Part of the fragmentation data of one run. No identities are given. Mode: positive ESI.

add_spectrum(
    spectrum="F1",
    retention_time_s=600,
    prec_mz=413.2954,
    mass_to_charge=[411.788,411.478,411.294,410.468,393.368,389.316,372.167,371.157,343.918,322.226,321.180,302.139,301.140,298.037,276.870,267.277,239.231,226.970,184.900,127.112,109.103],
    int=[0.47,1.00,0.46,0.98,0.53,0.44,0.99,0.43,0.47,0.54,0.43,0.49,0.82,0.51,0.51,0.68,0.46,0.49,0.57,0.64,0.57]
)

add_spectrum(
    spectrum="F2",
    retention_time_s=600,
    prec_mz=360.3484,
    mass_to_charge=[358.363,339.020,321.673,226.952,177.171,158.966],
    int=[0.41,0.33,0.30,0.58,0.43,1.00]
)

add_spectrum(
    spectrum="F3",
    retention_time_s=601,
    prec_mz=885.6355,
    mass_to_charge=[883.546,881.643,824.644,822.594,807.777,793.364,752.780,644.785,634.900,609.262,566.867,515.227,496.303,495.298,495.182,453.383,442.872,413.272,411.424,410.472,391.703,382.834,362.927,349.100,288.929,243.946,226.950,146.982],
    int=[0.10,0.10,0.10,0.14,0.09,0.12,0.12,0.10,0.10,0.10,0.09,0.10,0.28,1.00,0.10,0.10,0.09,0.34,0.10,0.12,0.09,0.09,0.11,0.09,0.10,0.11,0.29,0.12]
)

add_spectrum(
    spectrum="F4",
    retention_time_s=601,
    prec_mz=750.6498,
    mass_to_charge=[746.859,711.364,710.396,710.113,709.381,605.525,509.565,483.994,468.914,431.278,426.272,416.279,415.276,414.266,413.963,413.266,413.194,413.162,360.326,350.887,301.147,294.031,277.174,270.979,226.954,219.122,208.885,189.014],
    int=[0.12,0.05,0.06,0.05,0.08,0.04,0.04,0.04,0.04,0.06,0.04,0.05,0.07,0.48,0.06,1.00,0.08,0.05,0.11,0.05,0.13,0.06,0.08,0.05,0.08,0.05,0.05,0.08]
)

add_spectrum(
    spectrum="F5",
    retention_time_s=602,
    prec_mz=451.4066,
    mass_to_charge=[449.429,449.387,449.315,414.273,413.261,385.283,385.252,385.219,381.290,371.160,349.271,336.840,284.887,264.891,231.165,227.963,214.053,195.036,156.882],
    int=[0.30,0.41,0.30,0.19,1.00,0.29,0.29,0.34,0.32,0.31,0.36,0.40,0.35,0.48,0.42,0.29,0.28,0.33,0.40]
)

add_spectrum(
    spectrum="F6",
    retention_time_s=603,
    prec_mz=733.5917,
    mass_to_charge=[731.439,730.803,730.543,631.830,533.839,465.207,463.303,430.912,425.307,394.283,393.291,391.283,389.870,389.843,380.925,379.924,369.171,365.134,329.243,289.176,268.097,266.968,226.950,187.144,185.889,158.961],
    int=[0.90,0.30,0.40,0.44,0.54,0.45,0.49,1.00,0.46,0.46,0.35,0.93,0.65,0.46,0.44,0.39,0.49,0.59,0.56,0.43,0.57,0.48,0.43,0.45,0.49,0.50]
)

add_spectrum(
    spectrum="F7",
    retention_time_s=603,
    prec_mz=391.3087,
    mass_to_charge=[389.237,384.233,365.742,336.866,320.867,279.156,252.874,213.837,184.889,178.878,158.962,150.027,149.025,108.953],
    int=[0.31,0.26,0.25,0.22,0.33,0.29,0.25,0.26,0.28,0.21,0.24,0.28,1.00,0.37]
)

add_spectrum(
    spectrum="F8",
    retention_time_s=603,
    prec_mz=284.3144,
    mass_to_charge=[279.908,266.279,263.145,247.240,219.177,218.236,191.145,148.939,120.117,117.888,111.021],
    int=[0.59,1.00,0.72,0.54,0.55,0.64,0.61,0.56,0.70,0.64,0.58]
)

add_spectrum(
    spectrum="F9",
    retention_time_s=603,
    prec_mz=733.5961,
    mass_to_charge=[731.687,730.798,729.437,702.470,694.828,610.470,538.774,430.910,410.484,391.284,364.172,362.921,351.122,346.825,318.184,294.939,259.212,226.948,184.890,158.964],
    int=[0.34,0.24,0.31,0.48,0.30,0.34,0.32,0.76,0.32,0.29,0.45,0.35,0.34,0.32,0.30,0.34,0.43,1.00,0.30,0.39]
)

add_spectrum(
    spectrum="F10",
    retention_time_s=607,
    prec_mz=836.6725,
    mass_to_charge=[828.780,778.542,777.528,770.839,702.855,678.896,654.555,653.543,634.876,632.570,631.567,566.884,518.342,514.761,498.893,481.264,459.302,430.909,362.926,290.344,279.271,246.115,226.950,191.029,179.178,158.962,146.982,135.125],
    int=[0.15,0.18,0.23,0.20,0.18,0.17,0.18,0.76,0.33,0.40,0.34,0.27,0.15,0.15,0.15,0.40,0.14,0.25,0.28,0.19,0.23,0.15,1.00,0.15,0.15,0.49,0.96,0.16]
)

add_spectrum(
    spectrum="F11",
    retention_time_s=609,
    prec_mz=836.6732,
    mass_to_charge=[834.519,778.539,702.863,655.534,654.550,653.544,634.877,632.564,631.894,631.562,566.880,498.902,481.262,430.912,425.885,404.947,362.930,280.274,265.977,227.951,226.951,188.011,163.161,158.961,146.982,135.104,93.091,74.076],
    int=[0.15,0.12,0.18,0.21,0.15,0.47,0.16,0.38,0.11,0.19,0.23,0.21,0.21,0.31,0.11,0.14,0.17,0.11,0.13,0.10,0.62,0.12,0.10,0.10,1.00,0.14,0.11,0.12]
)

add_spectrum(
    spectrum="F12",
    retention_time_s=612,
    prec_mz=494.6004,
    mass_to_charge=[492.343,489.807,474.805,450.991,441.784,363.291,362.928,359.064,357.143,356.914,294.939,283.143,242.284,226.952,226.892,186.084,90.976],
    int=[0.34,0.38,0.37,0.30,0.32,0.32,0.30,0.32,0.44,0.29,0.23,0.35,0.40,1.00,0.35,0.40,0.40]
)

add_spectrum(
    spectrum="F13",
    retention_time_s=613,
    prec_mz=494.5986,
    mass_to_charge=[492.411,492.330,491.336,471.788,460.297,437.229,425.130,376.889,357.143,329.348,318.792,288.925,242.285,227.240,226.954,220.928,158.963,155.914,116.980],
    int=[0.37,0.66,0.45,0.62,0.78,0.63,0.88,0.80,0.51,0.77,0.55,0.65,0.68,0.82,1.00,0.69,0.75,0.54,0.74]
)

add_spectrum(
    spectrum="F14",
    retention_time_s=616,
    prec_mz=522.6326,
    mass_to_charge=[520.616,520.528,520.330,520.148,504.453,498.495,490.310,482.811,480.498,480.019,456.827,451.101,418.868,410.771,406.170,393.028,387.258,320.864,294.940,275.994,271.326,270.313,263.122,185.138,184.886,182.887,162.946,115.113],
    int=[0.25,0.29,0.26,0.28,0.34,0.34,0.28,0.28,0.38,0.32,0.37,0.28,0.26,0.28,0.28,0.26,0.35,1.00,0.34,0.33,0.53,0.91,0.26,0.33,0.61,0.26,0.28,0.33]
)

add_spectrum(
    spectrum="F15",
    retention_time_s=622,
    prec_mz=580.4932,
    mass_to_charge=[578.305,577.965,576.865,569.144,564.265,560.589,548.327,514.794,494.558,493.126,491.536,480.514,477.377,442.874,440.706,415.459,386.225,380.278,379.922,366.116,362.916,321.894,306.892,242.923,226.949,216.895,203.107,158.957],
    int=[0.89,0.69,0.92,0.59,0.57,0.64,0.61,0.64,0.61,0.57,0.66,0.69,0.69,0.54,0.62,0.61,0.90,0.64,0.57,0.66,1.00,0.72,0.77,0.62,0.70,0.62,0.92,0.64]
)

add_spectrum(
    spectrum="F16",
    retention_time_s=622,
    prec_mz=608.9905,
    mass_to_charge=[606.874,606.435,606.384,605.604,600.941,600.429,592.726,591.588,587.355,538.331,494.324,492.565,472.814,431.915,374.894,343.336,338.812,336.943,314.282,311.716,306.897,272.196,268.958,243.177,226.951,214.152,200.953,195.003],
    int=[0.66,0.69,0.72,0.76,0.78,0.60,0.63,0.52,0.61,0.73,0.61,0.73,0.54,0.60,0.54,0.54,0.64,0.66,0.58,0.97,0.63,0.60,0.57,0.58,1.00,0.73,0.87,0.63]
)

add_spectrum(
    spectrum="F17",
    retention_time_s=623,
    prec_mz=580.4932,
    mass_to_charge=[578.582,578.446,576.884,576.392,549.847,515.810,513.107,503.515,470.873,444.889,427.205,388.854,380.894,374.894,358.005,355.232,329.255,311.926,306.893,256.251,252.898,252.876,243.941,243.171,226.955,205.049,158.966,140.038],
    int=[0.35,0.41,0.35,0.43,0.44,0.35,0.43,0.44,0.39,0.37,0.42,0.44,0.39,0.37,0.49,0.36,0.42,0.47,0.72,0.42,0.40,0.49,0.35,0.46,1.00,0.40,0.34,0.37]
)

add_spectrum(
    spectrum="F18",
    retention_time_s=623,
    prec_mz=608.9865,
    mass_to_charge=[607.377,606.875,606.647,606.605,605.902,605.422,579.348,577.379,576.884,544.879,540.892,504.360,472.900,421.185,387.278,362.921,336.927,333.089,330.928,306.886,278.828,266.978,243.171,226.955,200.946,177.113,158.963,123.101],
    int=[0.45,1.00,0.57,0.67,0.49,0.66,0.74,0.75,0.46,0.54,0.46,0.61,0.58,0.45,0.43,0.43,0.47,0.46,0.45,0.45,0.45,0.66,0.59,0.60,0.48,0.64,0.71,0.43]
)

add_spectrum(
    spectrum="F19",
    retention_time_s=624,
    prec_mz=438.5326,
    mass_to_charge=[419.789,406.198,400.033,389.171,380.389,373.239,372.159,371.157,362.335,349.178,341.362,338.270,328.223,322.866,315.111,298.986,185.891],
    int=[0.29,0.29,0.31,0.33,0.36,0.41,0.33,1.00,0.37,0.31,0.31,0.37,0.66,0.31,0.37,0.46,0.34]
)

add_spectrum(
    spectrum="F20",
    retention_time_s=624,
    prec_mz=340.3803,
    mass_to_charge=[338.340,338.112,316.289,297.333,267.277,241.235,198.803,184.167,165.158,136.005,109.102,93.075],
    int=[1.00,0.29,0.34,0.28,0.31,0.39,0.38,0.28,0.29,0.33,0.38,0.36]
)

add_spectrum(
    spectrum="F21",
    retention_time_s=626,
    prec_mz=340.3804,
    mass_to_charge=[338.852,338.342,321.316,270.956,240.226,205.203,107.964,97.100,68.024],
    int=[0.71,1.00,0.42,0.61,0.71,0.97,0.58,0.63,0.63]
)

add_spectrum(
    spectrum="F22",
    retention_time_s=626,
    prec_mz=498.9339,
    mass_to_charge=[497.368,497.306,496.849,496.578,496.330,495.851,495.820,495.571,466.814,465.229,455.329,455.142,453.340,433.119,431.898,388.834,362.925,345.896,320.864,298.230,296.867,294.941,276.927,227.953,227.023,226.951,158.963,73.035],
    int=[0.06,0.07,0.07,0.07,0.07,0.06,0.07,0.13,0.07,0.08,0.06,0.06,0.06,0.06,0.08,0.07,0.12,0.07,0.08,0.06,0.06,0.07,0.07,0.07,0.07,1.00,0.30,0.06]
)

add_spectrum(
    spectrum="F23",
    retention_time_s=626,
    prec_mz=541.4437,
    mass_to_charge=[539.596,538.642,538.557,538.424,538.342,511.324,510.838,506.811,504.802,502.507,492.540,479.174,460.951,447.705,414.072,406.993,402.804,373.678,371.154,336.114,304.937,275.138,269.961,252.880,200.946,158.967],
    int=[0.36,0.56,0.58,0.49,0.65,0.58,0.54,0.76,0.51,0.49,0.65,0.58,0.65,0.50,0.56,0.53,0.51,0.54,0.46,0.71,0.62,0.60,0.64,0.47,1.00,0.60]
)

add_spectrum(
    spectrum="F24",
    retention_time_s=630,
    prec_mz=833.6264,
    mass_to_charge=[830.579,778.531,777.532,702.832,659.396,654.552,653.541,634.877,632.579,631.566,566.893,503.065,498.891,481.255,455.258,430.915,430.883,362.934,329.031,300.786,294.934,261.251,253.139,226.950,181.118,163.149,147.013,146.982],
    int=[0.31,0.27,0.17,0.17,0.17,0.19,0.53,0.16,0.26,0.80,0.22,0.21,0.16,0.16,0.19,0.30,0.17,0.22,0.17,0.17,0.16,0.19,0.19,0.40,0.16,0.17,0.16,1.00]
)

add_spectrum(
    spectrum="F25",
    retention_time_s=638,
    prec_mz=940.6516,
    mass_to_charge=[927.619,923.538,904.603,838.834,802.805,777.529,661.417,639.533,635.898,566.904,538.217,523.595,522.591,511.028,492.729,466.214,445.864,430.904,424.890,336.925,307.986,290.213,265.958,263.256,226.951,216.922,159.973,158.963],
    int=[0.29,0.25,0.27,0.28,0.29,0.25,0.37,0.27,0.25,0.28,0.24,0.29,0.39,0.25,0.29,0.28,0.26,0.35,0.25,0.26,0.38,0.25,0.28,0.26,1.00,0.33,0.28,0.48]
)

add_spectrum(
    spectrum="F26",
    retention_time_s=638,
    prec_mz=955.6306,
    mass_to_charge=[953.893,953.670,928.225,910.691,844.722,839.854,839.785,729.484,697.078,653.533,588.945,572.764,523.601,514.741,504.330,480.507,430.918,415.768,388.854,364.922,363.915,349.020,344.023,308.895,242.929,226.948,198.972,158.965],
    int=[0.24,0.36,0.28,0.33,0.31,0.32,0.26,0.25,0.23,0.40,0.34,0.31,0.26,0.22,0.23,0.31,0.42,0.24,0.52,0.24,0.31,0.24,0.22,0.23,0.31,1.00,0.26,0.46]
)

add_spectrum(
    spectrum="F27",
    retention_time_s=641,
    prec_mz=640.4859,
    mass_to_charge=[638.969,638.613,638.193,637.963,637.914,637.437,630.452,629.938,611.939,610.375,609.908,575.410,571.431,508.131,456.882,437.147,372.157,371.164,343.130,330.238,305.933,288.832,284.257,277.140,266.852,255.233,226.949,173.161],
    int=[0.49,0.30,0.30,0.73,0.30,0.40,0.35,0.30,0.35,0.31,0.29,0.31,0.27,0.32,0.30,0.27,0.31,0.66,0.33,0.32,0.33,0.36,0.27,0.26,0.37,0.36,1.00,0.44]
)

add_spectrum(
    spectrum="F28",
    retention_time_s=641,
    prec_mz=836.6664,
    mass_to_charge=[833.547,778.542,770.840,703.864,702.855,654.552,653.546,634.881,633.890,632.570,631.559,566.887,552.287,499.896,498.902,481.269,430.909,391.977,362.925,329.245,324.912,227.959,226.951,214.969,198.973,163.147,158.965,146.982],
    int=[0.09,0.24,0.13,0.12,0.26,0.16,0.37,0.18,0.11,0.23,0.55,0.24,0.10,0.11,0.14,0.14,0.14,0.10,0.25,0.09,0.11,0.10,1.00,0.10,0.13,0.10,0.26,0.57]
)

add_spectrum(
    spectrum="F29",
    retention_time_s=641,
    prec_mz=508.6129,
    mass_to_charge=[506.553,506.356,480.880,474.790,466.502,463.802,463.241,441.288,441.125,439.153,437.322,384.831,374.306,372.941,371.161,370.976,306.896,271.891,270.315,256.294,256.264,248.090,226.954,158.961,140.960,133.081],
    int=[0.41,0.51,0.41,0.45,0.41,0.43,0.48,0.61,0.42,1.00,0.44,0.55,0.41,0.49,0.35,0.42,0.90,0.41,0.48,0.45,0.43,0.58,0.60,0.51,0.43,0.43]
)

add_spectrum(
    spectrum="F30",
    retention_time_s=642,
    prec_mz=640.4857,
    mass_to_charge=[638.473,637.963,631.732,620.410,611.411,605.361,599.402,585.507,574.780,526.820,515.826,507.884,474.326,438.179,438.146,430.914,371.236,362.920,323.890,272.196,252.870,228.951,227.949,226.949,219.105,185.136,158.968,117.118],
    int=[0.38,0.68,0.25,0.25,0.23,0.21,0.20,0.28,0.21,0.22,0.22,0.28,0.20,0.23,0.25,0.25,0.20,0.26,0.20,0.26,0.21,0.25,0.21,1.00,0.27,0.22,0.20,0.22]
)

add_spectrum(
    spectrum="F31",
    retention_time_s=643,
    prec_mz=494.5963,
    mass_to_charge=[492.548,491.176,489.233,471.796,463.280,459.164,447.804,447.378,410.260,399.259,362.920,357.900,355.905,324.367,288.980,284.296,242.248,226.992,226.954,184.881,166.093,158.960,128.147,90.976],
    int=[0.15,0.15,0.16,0.17,0.18,0.18,0.21,0.15,0.18,0.15,0.18,0.23,0.18,0.16,0.19,0.16,0.31,0.18,1.00,0.13,0.15,0.18,0.18,0.17]
)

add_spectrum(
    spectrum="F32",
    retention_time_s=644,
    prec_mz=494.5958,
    mass_to_charge=[492.919,489.818,429.237,425.149,372.902,362.921,358.952,358.150,357.142,355.804,354.832,296.350,288.922,278.945,270.318,270.278,270.246,258.272,256.261,242.284,242.254,241.911,226.950,201.868,158.963,146.117,146.002,143.014],
    int=[0.17,0.19,0.22,0.17,0.22,0.14,0.19,0.19,0.19,0.20,0.22,0.19,0.19,0.18,0.18,0.22,0.22,0.18,0.20,0.44,0.18,0.16,1.00,0.18,0.24,0.16,0.22,0.19]
)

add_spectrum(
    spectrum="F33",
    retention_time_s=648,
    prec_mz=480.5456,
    mass_to_charge=[477.383,477.326,462.491,453.100,442.305,411.121,371.163,365.980,341.092,327.928,284.298,256.268,254.287,252.880,242.918,226.950,158.960],
    int=[1.00,0.76,0.88,0.76,0.82,0.80,0.78,0.78,0.90,0.88,0.82,0.73,0.82,0.76,0.78,0.94,0.78]
)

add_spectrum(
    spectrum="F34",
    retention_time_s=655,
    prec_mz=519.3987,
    mass_to_charge=[517.821,517.517,517.385,517.270,516.510,515.370,481.788,471.393,461.773,455.161,451.881,447.880,445.096,381.307,374.310,371.168,339.311,271.319,270.315,268.858,267.730,243.936,226.952,216.914,206.957,184.896,165.141,143.088],
    int=[0.19,0.40,0.25,0.21,1.00,0.19,0.20,0.20,0.19,0.22,0.19,0.25,0.18,0.21,0.19,0.19,0.19,0.36,0.46,0.19,0.21,0.18,0.31,0.21,0.21,0.23,0.19,0.23]
)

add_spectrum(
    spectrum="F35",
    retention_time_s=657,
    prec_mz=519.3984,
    mass_to_charge=[517.535,517.459,517.373,517.229,516.577,516.505,516.356,511.925,503.853,503.321,496.372,472.115,471.359,430.926,408.260,380.461,351.434,348.058,347.168,295.117,284.292,284.094,271.282,270.316,270.286,244.838,226.953,184.885],
    int=[0.76,0.45,0.67,0.43,0.61,1.00,0.69,0.49,0.53,0.49,0.43,0.44,0.43,0.47,0.52,0.44,0.51,0.48,0.59,0.43,0.52,0.79,0.48,0.46,0.49,0.52,0.51,0.46]
)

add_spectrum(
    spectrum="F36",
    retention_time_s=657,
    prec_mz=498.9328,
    mass_to_charge=[497.319,496.851,496.574,496.403,496.339,495.827,495.568,495.353,495.101,467.298,463.306,456.321,388.847,362.921,303.141,294.938,266.856,265.145,244.250,227.957,226.951,217.142,197.971,184.885,181.054,162.099,158.963,153.053],
    int=[0.13,0.06,0.16,0.07,0.13,0.12,0.09,0.07,0.06,0.06,0.07,0.09,0.07,0.14,0.07,0.07,0.06,0.07,0.06,0.09,1.00,0.06,0.06,0.05,0.06,0.06,0.43,0.06]
)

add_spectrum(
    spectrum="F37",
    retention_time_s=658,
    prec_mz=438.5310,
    mass_to_charge=[436.234,435.975,416.829,398.982,398.370,389.177,388.930,372.162,371.170,367.089,322.857,316.177,306.898,298.070,270.316,268.845,267.887,261.146,254.878,242.280,240.159,214.258,212.070,186.221,132.988],
    int=[0.65,0.60,0.89,0.66,0.56,0.60,0.74,0.71,1.00,0.74,0.69,0.73,0.58,0.66,0.56,0.58,0.68,0.69,0.60,0.97,0.84,0.63,0.65,0.82,0.71]
)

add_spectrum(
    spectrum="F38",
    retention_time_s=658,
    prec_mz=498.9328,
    mass_to_charge=[497.270,496.838,496.330,496.293,495.570,492.152,466.318,459.007,456.934,456.312,455.312,453.948,430.906,363.932,362.927,320.867,318.872,298.964,294.936,265.959,263.160,254.872,242.249,228.960,226.952,158.963,133.169,51.979],
    int=[0.07,0.06,0.07,0.08,0.07,0.06,0.06,0.06,0.06,0.06,0.13,0.07,0.11,0.07,0.15,0.07,0.06,0.06,0.14,0.06,0.06,0.06,0.06,0.06,1.00,0.23,0.06,0.06]
)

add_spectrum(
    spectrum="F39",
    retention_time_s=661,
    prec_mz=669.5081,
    mass_to_charge=[667.996,667.609,667.544,666.981,666.808,665.955,665.914,665.410,635.395,629.630,597.899,566.892,552.756,534.702,508.240,441.306,430.912,420.885,368.914,363.936,362.929,330.228,294.945,289.231,264.925,226.950,214.156,158.963],
    int=[0.15,0.29,0.24,0.52,0.17,0.13,0.17,0.18,0.16,0.13,0.18,0.14,0.15,0.13,0.13,0.16,0.30,0.15,0.15,0.22,0.53,0.18,0.17,0.16,0.16,1.00,0.17,0.25]
)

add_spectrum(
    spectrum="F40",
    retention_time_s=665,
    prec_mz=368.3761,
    mass_to_charge=[365.125,329.119,328.351,327.342,326.388,326.337,324.328,312.331,309.347,301.215,301.173,298.964,298.317,283.318,282.315,252.874,116.076],
    int=[0.10,0.10,0.11,0.11,0.11,0.41,0.07,0.05,0.11,0.08,0.09,0.10,0.09,0.23,1.00,0.08,0.08]
)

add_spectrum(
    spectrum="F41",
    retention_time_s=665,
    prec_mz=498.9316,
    mass_to_charge=[497.402,497.284,497.238,496.819,496.570,496.522,496.343,495.571,463.281,430.917,409.460,388.848,387.190,364.931,364.201,362.925,341.166,321.158,320.874,294.958,289.861,270.306,252.881,233.089,227.951,226.952,158.964,157.846],
    int=[0.06,0.14,0.05,0.12,0.08,0.05,0.06,0.08,0.06,0.13,0.05,0.07,0.06,0.05,0.07,0.14,0.05,0.06,0.07,0.05,0.05,0.05,0.09,0.05,0.12,1.00,0.16,0.06]
)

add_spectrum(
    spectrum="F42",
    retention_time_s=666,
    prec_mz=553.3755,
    mass_to_charge=[553.378,551.626,551.354,551.041,550.628,522.552,518.312,516.275,498.281,497.277,492.555,486.953,441.216,430.927,420.788,362.930,353.867,300.359,292.106,269.296,268.324,258.251,255.290,254.279,226.947,200.951,186.088,184.885],
    int=[0.17,0.10,0.13,0.05,0.16,0.05,0.06,0.06,0.36,1.00,0.09,0.05,0.16,0.05,0.09,0.06,0.05,0.05,0.05,0.05,0.05,0.05,0.06,0.05,0.08,0.06,0.05,0.05]
)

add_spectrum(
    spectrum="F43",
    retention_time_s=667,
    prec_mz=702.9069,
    mass_to_charge=[701.385,700.990,699.774,698.968,669.966,669.463,621.846,593.563,566.891,529.347,528.345,502.952,499.135,498.903,465.219,459.303,431.916,430.984,430.914,427.081,418.945,364.255,362.928,324.142,280.900,226.951,176.979,158.964],
    int=[0.09,0.06,0.06,0.06,0.10,0.08,0.07,0.06,0.07,0.09,0.07,0.06,0.08,0.16,0.06,0.06,0.11,0.10,0.60,0.06,0.07,0.07,0.12,0.06,0.06,1.00,0.07,0.17]
)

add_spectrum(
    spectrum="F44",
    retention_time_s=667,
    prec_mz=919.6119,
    mass_to_charge=[901.546,899.818,885.571,862.674,854.563,849.562,788.725,719.855,703.701,702.852,672.746,639.299,638.284,622.288,615.165,592.822,551.274,545.261,519.368,503.242,456.854,447.912,430.926,362.928,331.170,226.950,211.164,158.960],
    int=[0.34,0.23,0.28,0.33,0.26,0.26,0.23,0.29,0.23,0.25,0.27,0.31,0.24,0.42,0.24,0.28,0.39,0.23,0.27,0.27,0.27,0.24,0.68,0.30,0.29,1.00,0.31,0.55]
)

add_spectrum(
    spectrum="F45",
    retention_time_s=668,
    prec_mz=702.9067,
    mass_to_charge=[701.387,700.661,700.462,699.857,699.757,699.472,669.968,669.459,659.271,640.446,634.864,610.853,607.671,566.887,498.902,438.327,430.913,404.814,362.925,294.935,292.970,267.178,229.952,226.951,161.090,158.964,143.114,135.082],
    int=[0.11,0.10,0.13,0.11,0.13,0.18,0.10,0.11,0.10,0.16,0.12,0.11,0.10,0.22,0.34,0.11,0.66,0.10,0.37,0.30,0.11,0.16,0.11,1.00,0.12,0.24,0.12,0.12]
)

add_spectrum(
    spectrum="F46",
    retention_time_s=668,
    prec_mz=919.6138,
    mass_to_charge=[917.577,916.787,916.679,885.552,867.502,832.540,830.567,796.416,789.971,787.826,639.369,618.278,584.902,583.868,552.269,551.256,524.359,522.256,465.227,460.207,438.502,430.911,425.486,379.910,362.935,226.950,163.975,160.964],
    int=[0.68,0.29,0.15,0.20,0.15,0.15,0.20,0.15,0.23,0.21,0.17,0.15,0.17,0.22,0.22,0.15,0.17,0.23,0.15,0.19,0.16,0.16,0.15,0.16,0.43,1.00,0.17,0.15]
)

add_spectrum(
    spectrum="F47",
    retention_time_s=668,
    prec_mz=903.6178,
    mass_to_charge=[901.582,900.609,886.552,885.545,838.841,836.611,825.538,777.551,770.846,702.864,654.556,634.878,631.561,591.258,575.264,554.807,533.236,469.943,459.225,437.152,430.997,430.916,363.926,362.928,296.999,226.951,158.966,146.986],
    int=[0.12,0.11,0.28,0.20,0.13,0.11,0.15,0.23,0.23,0.14,0.10,0.34,0.12,0.14,0.15,0.11,0.09,0.10,0.10,0.09,0.13,0.23,0.17,0.30,0.10,1.00,0.14,0.19]
)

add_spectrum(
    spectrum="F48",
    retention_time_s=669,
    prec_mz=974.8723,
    mass_to_charge=[972.565,893.702,838.838,837.634,836.610,777.537,704.855,702.860,667.461,634.878,583.488,498.899,481.300,452.518,432.917,430.909,402.292,388.860,362.927,352.887,294.950,292.919,269.963,227.951,226.950,191.070,158.958,149.132],
    int=[0.10,0.11,0.31,0.11,0.13,0.13,0.12,0.32,0.11,0.21,0.10,0.22,0.11,0.10,0.17,0.33,0.10,0.15,0.51,0.10,0.15,0.13,0.14,0.12,1.00,0.11,0.11,0.13]
)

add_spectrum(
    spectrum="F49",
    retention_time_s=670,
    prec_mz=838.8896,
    mass_to_charge=[836.615,774.666,702.863,653.545,638.907,634.889,631.569,627.600,576.296,567.886,566.888,498.904,481.266,431.919,430.913,394.393,363.944,362.927,294.938,254.282,228.958,227.960,226.952,191.180,158.964,147.014,146.980,114.074],
    int=[0.84,0.07,0.51,0.17,0.07,0.15,0.13,0.07,0.07,0.11,0.27,0.14,0.07,0.10,0.23,0.08,0.10,0.37,0.13,0.07,0.11,0.13,1.00,0.07,0.22,0.10,0.71,0.09]
)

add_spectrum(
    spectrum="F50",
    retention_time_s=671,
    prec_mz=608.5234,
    mass_to_charge=[606.823,606.274,605.417,594.426,538.617,456.845,437.261,430.919,421.274,383.332,371.169,336.927,296.098,294.314,282.315,269.966,269.875,268.308,252.878,248.160,214.153,207.118,200.953,174.158,162.054,158.961,135.013,107.965],
    int=[0.38,0.37,1.00,0.40,0.36,0.34,0.47,0.64,0.48,0.35,0.44,0.33,0.38,0.35,0.33,0.42,0.41,0.39,0.43,0.45,0.49,0.37,0.83,0.42,0.32,0.32,0.40,0.34]
)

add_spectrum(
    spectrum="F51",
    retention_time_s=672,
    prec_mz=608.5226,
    mass_to_charge=[606.889,606.616,606.381,605.490,605.414,590.256,538.196,520.588,503.023,493.575,473.808,472.906,452.682,405.039,371.108,362.924,355.253,336.936,333.960,282.313,270.980,269.947,264.925,226.948,201.142,184.888,176.130,129.987],
    int=[0.39,0.40,0.40,0.65,1.00,0.33,0.36,0.33,0.38,0.40,0.34,0.35,0.38,0.33,0.39,0.45,0.33,0.67,0.38,0.49,0.33,0.33,0.33,0.48,0.42,0.39,0.33,0.35]
)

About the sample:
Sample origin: Cyanobacteria
MS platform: maXis
Preparation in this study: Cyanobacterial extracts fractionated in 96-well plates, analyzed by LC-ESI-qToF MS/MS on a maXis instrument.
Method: LC-ESI-qToF MS/MS, maXis
Title: Cyanobacteria
Repository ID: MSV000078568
